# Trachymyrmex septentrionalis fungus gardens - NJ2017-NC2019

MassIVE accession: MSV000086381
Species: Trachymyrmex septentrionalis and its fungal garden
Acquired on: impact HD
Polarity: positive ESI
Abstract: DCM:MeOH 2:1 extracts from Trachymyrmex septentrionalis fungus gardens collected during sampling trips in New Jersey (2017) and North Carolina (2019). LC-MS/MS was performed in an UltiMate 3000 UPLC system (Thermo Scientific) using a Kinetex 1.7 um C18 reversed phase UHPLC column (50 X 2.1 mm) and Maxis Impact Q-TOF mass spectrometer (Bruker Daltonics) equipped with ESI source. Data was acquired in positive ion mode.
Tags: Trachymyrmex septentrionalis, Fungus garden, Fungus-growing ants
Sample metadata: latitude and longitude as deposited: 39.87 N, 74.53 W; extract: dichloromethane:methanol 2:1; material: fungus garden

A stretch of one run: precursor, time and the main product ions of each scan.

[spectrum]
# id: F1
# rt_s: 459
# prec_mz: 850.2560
"m/z (Th)","int"
"73.0086","31"
"167.0324","68"
"223.0442","198"
"224.0461","45"
"225.0244","48"
"266.9832","40"
"281.0357","121"
"284.9954","147"
"285.9983","38"
"297.0688","64"
"299.0490","351"
"300.0493","126"
"301.0446","45"
"341.0084","73"
"342.0074","31"
"355.0603","1000"
"356.0610","294"
"357.0589","183"
"358.0567","44"
"359.0174","301"
"360.0205","82"
"361.0171","43"
"371.0925","280"
"372.0956","99"
"373.0859","103"
"415.0331","51"
"429.0815","172"
"430.0851","99"
"431.0819","50"
"445.1146","88"
"446.1161","36"
"447.1137","37"

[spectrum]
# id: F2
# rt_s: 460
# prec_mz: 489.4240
"m/z (Th)","int"
"157.0754","17"
"180.1520","31"
"225.1658","27"
"486.4023","22"
"486.5164","19"
"487.4068","576"
"489.4239","1000"

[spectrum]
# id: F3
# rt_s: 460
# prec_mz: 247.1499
"m/z (Th)","int"
"65.9935","33"
"124.0573","1000"
"125.0597","45"
"148.0599","296"
"149.0667","48"
"165.0911","145"

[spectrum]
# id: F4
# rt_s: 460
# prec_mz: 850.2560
"m/z (Th)","int"
"73.0090","64"
"167.0305","85"
"223.0458","211"
"224.0452","47"
"225.0259","126"
"226.0282","34"
"240.0800","34"
"281.0356","92"
"284.9954","259"
"285.9931","65"
"297.0695","91"
"299.0484","325"
"300.0516","100"
"301.0485","68"
"341.0089","105"
"342.0123","37"
"343.0050","39"
"355.0603","1000"
"356.0610","391"
"357.0587","252"
"358.0572","55"
"359.0194","324"
"360.0172","97"
"361.0158","53"
"371.0916","381"
"372.0912","142"
"373.0757","98"
"415.0273","39"
"429.0817","267"
"430.0859","92"
"431.0832","57"
"445.1153","130"
"446.1163","52"
"447.1097","36"
"847.6223","44"
"848.5956","36"

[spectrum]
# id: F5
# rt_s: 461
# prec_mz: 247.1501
"m/z (Th)","int"
"83.0242","31"
"105.0375","31"
"107.0263","82"
"124.0569","1000"
"125.0604","55"
"148.0604","237"
"165.0890","102"

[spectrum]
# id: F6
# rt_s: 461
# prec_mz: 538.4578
"m/z (Th)","int"
"95.0526","73"
"101.0252","36"
"105.0362","36"
"109.0683","52"
"121.0720","105"
"123.0112","49"
"128.0746","36"
"133.0725","80"
"137.1037","113"
"149.1066","60"
"175.1250","39"
"177.1416","50"
"217.1743","52"
"229.1795","53"
"235.1104","40"
"256.2484","178"
"264.2527","57"
"274.2600","38"
"282.2651","94"
"283.2506","109"
"284.2804","95"
"311.2811","138"
"422.3700","63"
"440.3821","1000"
"441.3839","284"
"442.3865","70"
"494.4330","47"
"506.3947","118"
"520.4464","493"
"521.4528","225"
"522.4565","54"
"524.4449","38"
"535.4142","41"
"536.4042","85"
"536.4451","186"
"536.5868","50"

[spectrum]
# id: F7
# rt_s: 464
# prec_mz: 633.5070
"m/z (Th)","int"
"319.2143","97"
"321.2283","36"
"324.3475","32"
"349.2212","32"
"630.3823","69"
"630.4638","40"
"631.3823","41"
"631.4913","1000"
"633.5096","708"

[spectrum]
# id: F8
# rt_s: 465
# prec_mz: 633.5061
"m/z (Th)","int"
"319.2120","89"
"321.2285","50"
"630.3806","72"
"631.3807","38"
"631.4916","1000"
"633.5051","771"

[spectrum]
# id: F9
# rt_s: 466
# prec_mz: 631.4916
"m/z (Th)","int"
"195.1164","17"
"221.0966","15"
"313.2610","34"
"319.2133","79"
"320.2129","23"
"321.2290","33"
"349.2272","17"
"375.2420","52"
"376.2454","19"
"377.2544","15"
"628.4545","18"
"628.5065","16"
"629.3727","420"
"629.4807","29"
"631.4912","1000"

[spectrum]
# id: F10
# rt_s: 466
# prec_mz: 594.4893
"m/z (Th)","int"
"95.0504","6"
"109.0706","10"
"111.0474","6"
"121.0714","8"
"135.0880","7"
"137.1046","8"
"149.1054","7"
"151.1232","7"
"154.0985","7"
"172.1055","12"
"184.1160","6"
"279.2176","13"
"295.1469","6"
"310.2982","9"
"311.2827","16"
"312.3135","7"
"313.2624","10"
"313.3179","6"
"422.3707","10"
"450.3712","10"
"452.3807","6"
"547.2732","7"
"576.4687","12"
"577.4891","8"
"579.4901","6"
"591.2688","6"
"591.4932","17"
"592.4785","58"
"592.5606","9"
"592.6738","14"
"594.4874","1000"

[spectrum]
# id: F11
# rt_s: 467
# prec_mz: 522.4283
"m/z (Th)","int"
"107.0543","70"
"109.0684","63"
"110.0280","87"
"121.0707","266"
"123.0869","56"
"133.0705","154"
"135.0851","75"
"137.1043","144"
"147.0906","70"
"159.0911","58"
"163.1247","120"
"173.1093","63"
"175.1234","58"
"189.1401","73"
"190.8799","72"
"194.1680","66"
"201.1437","57"
"203.1586","118"
"204.1654","63"
"206.1328","61"
"217.1747","66"
"231.1900","107"
"245.2095","217"
"246.1740","60"
"285.2453","74"
"298.1977","61"
"300.2169","66"
"405.3448","81"
"450.3671","1000"
"451.3696","349"
"452.3711","71"
"464.3811","117"
"504.4214","79"
"519.3211","65"
"520.4351","65"
"522.4288","743"

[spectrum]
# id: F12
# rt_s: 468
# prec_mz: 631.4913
"m/z (Th)","int"
"123.0127","6"
"131.0057","6"
"161.1086","7"
"167.1215","11"
"263.1448","7"
"284.2113","9"
"284.9947","7"
"299.0475","11"
"313.2636","27"
"314.2639","10"
"319.2120","118"
"320.2171","21"
"321.2260","13"
"337.2590","13"
"349.2238","16"
"350.1289","7"
"355.0568","10"
"356.0633","6"
"375.2390","28"
"376.2398","6"
"377.2556","21"
"474.3069","10"
"531.3777","8"
"586.4414","7"
"612.4766","6"
"628.4389","8"
"628.4868","10"
"628.5302","17"
"629.3721","206"
"629.4717","22"
"629.5367","25"
"631.4912","1000"

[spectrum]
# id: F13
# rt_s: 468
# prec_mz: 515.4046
"m/z (Th)","int"
"69.0306","21"
"123.0862","19"
"187.1267","50"
"215.1248","33"
"217.1374","20"
"228.2152","20"
"251.1488","18"
"256.2486","128"
"257.2499","19"
"283.2494","117"
"483.3767","452"
"484.3816","180"
"485.3881","21"
"512.5009","108"
"513.2642","21"
"513.3387","34"
"513.4269","36"
"513.5036","57"
"515.4031","1000"

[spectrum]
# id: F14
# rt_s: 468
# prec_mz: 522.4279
"m/z (Th)","int"
"95.0503","58"
"105.0360","67"
"109.0691","103"
"121.0722","456"
"123.0129","57"
"123.0878","65"
"133.0727","90"
"137.1041","114"
"147.0887","113"
"151.1229","73"
"163.1241","79"
"175.1241","84"
"187.1264","96"
"189.1424","61"
"194.1683","101"
"201.1431","72"
"206.1322","60"
"216.1212","70"
"229.1723","55"
"231.1912","70"
"243.1927","66"
"245.2131","168"
"246.2131","68"
"257.2079","83"
"271.2250","123"
"323.2555","52"
"325.2761","62"
"405.3429","239"
"450.3665","1000"
"451.3719","349"
"452.3768","59"
"464.3795","139"
"478.4009","66"
"479.4016","53"
"519.3069","56"
"522.4249","768"

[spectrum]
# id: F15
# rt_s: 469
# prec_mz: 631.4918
"m/z (Th)","int"
"123.0101","7"
"125.0668","8"
"161.1079","7"
"195.1179","8"
"221.0990","11"
"299.0559","11"
"313.2603","39"
"314.2700","10"
"319.2124","165"
"320.2153","43"
"321.2250","23"
"347.2056","8"
"349.2269","12"
"350.1251","8"
"355.0585","15"
"357.0548","7"
"375.2404","68"
"376.2422","7"
"377.2527","15"
"474.3073","18"
"530.3698","17"
"586.4356","15"
"628.4565","13"
"629.3740","233"
"629.4728","31"
"631.4914","1000"

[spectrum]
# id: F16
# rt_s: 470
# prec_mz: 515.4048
"m/z (Th)","int"
"109.0692","59"
"124.0551","50"
"206.1682","79"
"215.1242","47"
"217.1377","49"
"228.2151","62"
"256.2468","242"
"257.2480","47"
"275.2583","48"
"283.2469","374"
"471.4068","64"
"483.3773","590"
"484.3814","232"
"494.4291","52"
"512.4958","201"
"513.4238","93"
"513.5058","134"
"515.4044","1000"

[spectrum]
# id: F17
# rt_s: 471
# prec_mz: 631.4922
"m/z (Th)","int"
"193.0634","8"
"196.0801","9"
"223.0466","12"
"284.9973","20"
"305.1543","11"
"313.2608","22"
"319.2115","151"
"320.2150","30"
"321.2184","10"
"322.2286","11"
"349.2260","14"
"350.1266","11"
"355.0584","22"
"375.2429","80"
"376.2440","18"
"474.3026","18"
"475.3065","10"
"530.3756","20"
"531.3747","10"
"571.4874","12"
"586.4425","16"
"629.3767","22"
"629.4794","34"
"629.5316","19"
"629.5800","16"
"631.4909","1000"

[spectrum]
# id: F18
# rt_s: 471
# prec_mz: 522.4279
"m/z (Th)","int"
"107.0534","68"
"109.0680","114"
"111.0851","103"
"119.0555","92"
"121.0715","290"
"123.0115","89"
"135.0879","121"
"137.1040","130"
"147.0911","144"
"161.1057","90"
"175.1223","72"
"178.0984","77"
"189.1420","126"
"194.1686","388"
"201.1422","103"
"203.1588","92"
"205.1791","111"
"217.1703","102"
"231.1948","67"
"245.2073","121"
"246.1662","79"
"246.2128","95"
"270.2292","92"
"271.2243","107"
"367.3228","69"
"405.3400","139"
"422.3710","69"
"438.3672","94"
"450.3674","1000"
"451.3708","399"
"464.3848","156"
"478.3990","125"
"494.4258","80"
"519.2674","90"
"520.4391","125"
"522.4282","807"

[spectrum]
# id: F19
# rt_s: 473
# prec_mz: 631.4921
"m/z (Th)","int"
"64.9396","23"
"123.0126","29"
"195.0793","29"
"197.0554","24"
"221.0940","36"
"223.0424","27"
"223.0748","27"
"226.0212","23"
"313.2589","37"
"319.2121","252"
"320.2146","59"
"345.1896","31"
"350.1279","50"
"357.0581","25"
"375.2446","100"
"474.3073","164"
"475.3185","47"
"530.3764","169"
"531.3769","84"
"586.4432","50"
"587.4389","39"
"592.5013","22"
"628.4651","35"
"628.5826","23"
"629.4716","68"
"629.5503","62"
"631.4916","1000"

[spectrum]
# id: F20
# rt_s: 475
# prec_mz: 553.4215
"m/z (Th)","int"
"179.0490","18"
"221.0963","18"
"223.0460","39"
"231.1917","33"
"311.2817","25"
"323.1351","20"
"440.3826","49"
"441.3908","28"
"466.3961","27"
"497.3978","29"
"508.4504","21"
"520.4131","29"
"534.4615","23"
"538.4592","22"
"539.4744","19"
"550.4557","44"
"550.6278","377"
"551.3553","37"
"551.4597","37"
"551.5193","18"
"551.6290","157"
"553.4216","1000"

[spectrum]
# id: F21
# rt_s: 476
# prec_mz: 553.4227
"m/z (Th)","int"
"123.0885","36"
"137.1028","22"
"163.1226","27"
"195.0762","21"
"223.0428","22"
"283.2497","32"
"298.3325","22"
"311.2804","25"
"356.0539","22"
"367.3295","31"
"440.3545","24"
"440.3858","36"
"492.4370","21"
"534.4276","33"
"534.4709","31"
"550.4484","69"
"550.6270","466"
"551.2775","21"
"551.3250","38"
"551.3515","47"
"551.4001","26"
"551.6274","230"
"553.4226","1000"

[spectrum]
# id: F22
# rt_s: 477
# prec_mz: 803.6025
"m/z (Th)","int"
"319.2138","62"
"505.3496","111"
"506.3517","45"
"545.3438","46"
"546.3533","42"
"547.3616","79"
"548.3619","32"
"613.4914","24"
"614.4860","27"
"615.4959","63"
"784.6057","23"
"785.6010","71"
"786.6050","42"
"800.6025","67"
"801.5908","744"
"803.6059","1000"

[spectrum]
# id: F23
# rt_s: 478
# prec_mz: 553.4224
"m/z (Th)","int"
"109.0694","24"
"112.0560","33"
"195.0757","24"
"223.0428","28"
"225.0350","25"
"283.2508","30"
"295.1032","24"
"299.0529","39"
"307.1393","24"
"309.1199","30"
"311.2780","25"
"497.3966","33"
"522.4434","26"
"550.4532","23"
"550.6257","346"
"551.3561","50"
"551.3895","43"
"551.4651","23"
"551.5001","34"
"551.6310","196"
"553.4218","1000"

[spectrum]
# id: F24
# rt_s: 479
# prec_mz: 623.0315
"m/z (Th)","int"
"289.9319","50"
"331.9431","95"
"351.9499","76"
"393.9640","156"
"413.9707","121"
"415.9641","110"
"455.9841","151"
"457.9799","42"
"475.9902","165"
"477.9859","317"
"478.9850","39"
"540.0031","853"
"541.0059","92"
"558.0144","264"
"559.0188","43"
"620.7053","59"
"623.0317","1000"

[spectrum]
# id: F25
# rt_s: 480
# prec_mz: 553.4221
"m/z (Th)","int"
"121.0695","59"
"225.0225","58"
"296.3184","49"
"395.3411","38"
"520.4191","44"
"522.4354","52"
"550.4470","46"
"550.5349","38"
"550.6259","738"
"551.3159","45"
"551.3985","49"
"551.4619","61"
"551.6276","261"
"553.4216","1000"

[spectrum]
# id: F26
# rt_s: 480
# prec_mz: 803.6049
"m/z (Th)","int"
"211.0752","42"
"319.2157","37"
"505.3489","72"
"506.3433","27"
"545.3450","36"
"546.3479","24"
"547.3599","60"
"613.4869","47"
"615.4943","52"
"785.5912","75"
"800.5945","62"
"801.5879","780"
"803.6028","1000"

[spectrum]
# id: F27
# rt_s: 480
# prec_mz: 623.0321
"m/z (Th)","int"
"125.9615","38"
"269.9221","48"
"287.9347","38"
"289.9291","83"
"290.9136","46"
"311.9357","40"
"329.9470","39"
"331.9423","101"
"351.9515","64"
"393.9634","235"
"395.9598","38"
"413.9711","142"
"415.9683","126"
"455.9822","163"
"457.9792","57"
"475.9888","194"
"477.9845","307"
"478.9865","53"
"540.0039","859"
"541.0059","118"
"558.0157","316"
"620.7054","68"
"623.0314","1000"

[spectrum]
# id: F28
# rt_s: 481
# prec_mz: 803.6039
"m/z (Th)","int"
"211.0717","36"
"319.2094","88"
"505.3481","114"
"545.3458","65"
"546.3450","33"
"547.3594","63"
"613.4774","63"
"614.4854","34"
"615.4918","61"
"617.5025","33"
"719.2734","33"
"785.5946","37"
"786.5945","44"
"800.5894","82"
"801.5893","1000"
"803.6034","916"

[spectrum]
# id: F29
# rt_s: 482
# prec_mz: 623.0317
"m/z (Th)","int"
"125.9607","40"
"289.9287","71"
"331.9433","98"
"333.9372","44"
"351.9502","66"
"373.9548","37"
"393.9629","194"
"413.9710","102"
"415.9652","125"
"455.9841","159"
"457.9789","64"
"475.9907","181"
"477.9834","341"
"478.9836","45"
"540.0039","872"
"541.0038","100"
"558.0138","270"
"620.7043","97"
"623.0321","1000"

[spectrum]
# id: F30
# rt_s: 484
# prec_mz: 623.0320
"m/z (Th)","int"
"289.9306","53"
"291.9265","40"
"331.9415","76"
"333.9412","35"
"351.9517","58"
"393.9639","165"
"413.9671","76"
"415.9667","97"
"455.9832","145"
"457.9791","38"
"475.9885","183"
"477.9849","275"
"540.0029","791"
"541.0062","93"
"558.0143","234"
"620.7090","61"
"623.0318","1000"

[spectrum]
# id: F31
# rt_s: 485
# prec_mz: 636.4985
"m/z (Th)","int"
"121.0713","32"
"147.0899","37"
"149.1059","30"
"180.0799","32"
"213.1143","51"
"214.1186","26"
"219.1555","32"
"225.0893","37"
"231.1911","29"
"245.2104","46"
"259.2256","26"
"331.2131","27"
"349.2219","36"
"352.3865","86"
"405.3448","29"
"440.3826","37"
"450.3670","139"
"451.3678","50"
"455.3431","40"
"464.3862","126"
"465.3833","26"
"466.4029","47"
"480.3783","39"
"481.3822","24"
"607.4832","28"
"618.4877","134"
"619.4868","82"
"620.5024","32"
"633.4684","75"
"633.5060","141"
"634.1433","38"
"634.4025","29"
"634.4742","61"
"634.5047","82"
"634.7222","29"
"636.4973","1000"

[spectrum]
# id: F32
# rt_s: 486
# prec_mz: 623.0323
"m/z (Th)","int"
"267.9243","38"
"289.9297","65"
"331.9419","100"
"333.9382","40"
"351.9509","74"
"353.9449","39"
"393.9622","201"
"395.9594","45"
"413.9707","123"
"415.9648","146"
"455.9802","173"
"457.9802","58"
"475.9875","177"
"477.9849","328"
"478.9917","37"
"540.0040","826"
"541.0072","104"
"558.0135","280"
"620.7059","88"
"623.0325","1000"

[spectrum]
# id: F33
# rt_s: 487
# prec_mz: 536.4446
"m/z (Th)","int"
"95.0522","33"
"107.0526","43"
"121.0711","69"
"135.0876","30"
"149.1048","56"
"161.1124","38"
"180.1546","44"
"196.1842","71"
"203.1598","32"
"208.1872","622"
"209.1868","43"
"215.1563","39"
"226.1980","77"
"256.2464","73"
"264.2563","30"
"282.2658","52"
"283.2445","42"
"284.2834","33"
"311.2810","75"
"405.3421","30"
"406.3426","33"
"438.3680","47"
"440.3865","61"
"450.3662","112"
"451.3732","40"
"464.3803","186"
"465.3910","63"
"466.3910","39"
"480.3796","70"
"508.4456","58"
"518.4324","87"
"519.4355","31"
"533.4614","127"
"534.4068","36"
"534.4627","86"
"536.4440","1000"

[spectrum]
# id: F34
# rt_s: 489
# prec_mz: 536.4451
"m/z (Th)","int"
"121.0709","61"
"123.0864","31"
"137.1042","32"
"147.0897","46"
"149.1055","44"
"163.1256","33"
"180.1503","76"
"192.1150","46"
"208.1861","336"
"209.1900","33"
"226.2005","54"
"231.1935","31"
"245.2093","31"
"256.2476","66"
"264.2499","44"
"271.2292","37"
"282.2627","27"
"283.2477","27"
"284.2812","34"
"311.2795","52"
"405.3484","42"
"438.3658","89"
"440.3857","46"
"450.3689","65"
"451.3684","46"
"464.3865","252"
"465.3869","104"
"466.3974","28"
"480.3872","99"
"508.4505","63"
"509.4481","30"
"518.4337","66"
"520.4568","39"
"533.4608","122"
"534.4596","112"
"536.4434","1000"

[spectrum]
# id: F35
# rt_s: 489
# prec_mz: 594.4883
"m/z (Th)","int"
"121.0701","60"
"123.0920","50"
"133.0723","42"
"141.0638","72"
"172.1105","51"
"237.0908","43"
"305.1278","43"
"311.2800","43"
"335.1713","47"
"440.3835","65"
"450.3613","49"
"452.3802","63"
"466.4080","67"
"506.3977","46"
"523.4169","131"
"524.4125","45"
"547.2772","65"
"548.4846","70"
"549.4926","62"
"564.4811","59"
"574.4598","44"
"576.4797","62"
"577.4835","60"
"591.4612","81"
"592.4745","453"
"592.5449","98"
"592.6749","108"
"594.4899","1000"

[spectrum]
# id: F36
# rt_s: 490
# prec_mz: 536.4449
"m/z (Th)","int"
"95.0516","28"
"107.0537","28"
"109.0680","26"
"112.0435","56"
"121.0710","64"
"137.1049","36"
"147.0908","25"
"149.1065","47"
"150.0663","25"
"180.1508","29"
"196.1828","47"
"208.1862","285"
"209.1889","45"
"226.1998","70"
"231.1928","27"
"245.2101","51"
"256.2506","67"
"264.2502","28"
"283.2646","24"
"284.2839","34"
"311.2755","33"
"438.3672","118"
"439.3796","43"
"440.3801","31"
"450.3655","56"
"451.3683","41"
"464.3853","223"
"465.3853","94"
"480.3772","79"
"481.3838","40"
"508.4451","49"
"518.4313","95"
"520.4446","24"
"533.4630","200"
"534.4633","138"
"536.4434","1000"

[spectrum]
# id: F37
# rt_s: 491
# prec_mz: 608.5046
"m/z (Th)","int"
"91.0221","19"
"107.9364","18"
"109.0681","30"
"163.0494","18"
"168.1129","20"
"191.1585","27"
"239.0766","19"
"284.9968","35"
"285.9962","20"
"299.0547","19"
"352.3869","18"
"355.0586","83"
"480.3754","23"
"523.4063","22"
"524.3972","21"
"605.3891","24"
"605.4320","41"
"605.5040","55"
"606.4810","50"
"606.5917","27"
"606.6938","28"
"608.5034","1000"

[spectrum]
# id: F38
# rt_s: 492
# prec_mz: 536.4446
"m/z (Th)","int"
"100.0784","58"
"107.0527","37"
"109.0690","40"
"121.0723","73"
"135.0879","47"
"150.0627","44"
"154.0966","37"
"161.1062","33"
"177.1416","38"
"180.1517","34"
"192.1151","34"
"196.1858","52"
"208.1863","454"
"223.0793","37"
"226.1963","63"
"245.2077","63"
"256.2470","107"
"284.2808","65"
"311.2848","125"
"405.3445","48"
"438.3686","175"
"439.3720","43"
"440.3824","48"
"450.3658","60"
"451.3746","35"
"464.3817","238"
"465.3900","97"
"466.3961","45"
"480.3878","36"
"481.3838","63"
"506.4400","52"
"508.4450","65"
"518.4328","76"
"533.4622","157"
"534.4712","111"
"536.4446","1000"

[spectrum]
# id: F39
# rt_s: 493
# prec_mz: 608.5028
"m/z (Th)","int"
"154.1062","22"
"167.0297","30"
"197.0519","23"
"209.1017","23"
"237.0950","47"
"239.0789","51"
"245.2110","21"
"267.2612","26"
"284.9989","25"
"355.0564","108"
"415.0274","27"
"418.9885","43"
"437.1863","38"
"438.3696","27"
"450.3693","29"
"480.3775","34"
"482.3813","22"
"506.4024","23"
"590.4893","27"
"605.3878","34"
"605.4998","37"
"605.5590","26"
"606.3851","21"
"606.4810","73"
"606.6913","30"
"608.5035","1000"

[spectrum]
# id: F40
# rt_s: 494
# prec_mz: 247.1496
"m/z (Th)","int"
"83.0239","34"
"107.0290","63"
"124.0571","1000"
"148.0607","194"
"165.0900","141"
